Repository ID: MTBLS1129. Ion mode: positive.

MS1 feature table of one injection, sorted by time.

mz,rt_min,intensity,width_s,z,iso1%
666.922,4.19,3.8e4,2,3,108
568.083,4.19,3.8e4,2,-,-
797.889,4.19,3.7e4,2,1,69
797.686,4.19,3.7e4,2,-,-
580.656,4.19,3.6e4,2,-,-
788.090,4.19,3.6e4,2,-,-
574.235,4.19,3.6e4,1,-,-
569.212,4.19,3.5e4,2,-,-
674.920,4.19,3.4e4,2,3,160
569.779,4.19,3.3e4,2,-,-
796.700,4.19,3.0e4,2,-,-
980.359,4.19,3.0e4,2,-,-
661.570,4.19,3.0e4,2,-,-
572.638,4.19,2.8e4,3,-,-
797.103,4.19,2.6e4,2,-,-
788.297,4.19,2.6e4,1,-,-
566.207,4.19,2.6e4,2,-,-
672.239,4.19,2.5e4,3,-,-
981.594,4.19,2.5e4,2,-,-
664.092,4.19,2.3e4,2,-,-
650.063,4.19,2.3e4,2,-,-
678.916,4.19,2.2e4,2,-,-
991.614,4.19,2.2e4,2,-,-
790.076,4.19,2.1e4,2,-,-
584.629,4.19,1.9e4,2,-,-
664.909,4.19,1.7e4,2,-,-
581.929,4.19,5.8e4,2,1,42
582.070,4.19,5.6e4,2,-,-
575.079,4.19,5.6e4,2,-,-
581.365,4.19,5.6e4,2,-,-
581.220,4.19,5.4e4,2,-,-
581.084,4.19,5.1e4,2,-,-
588.215,4.19,4.7e4,2,-,-
581.791,4.19,4.5e4,2,-,-
674.258,4.19,4.4e4,2,3,86
581.505,4.19,4.4e4,2,-,-
588.503,4.19,4.1e4,2,-,-
578.786,4.19,3.9e4,2,-,-
675.914,4.19,3.7e4,2,-,-
578.936,4.19,3.6e4,2,-,-
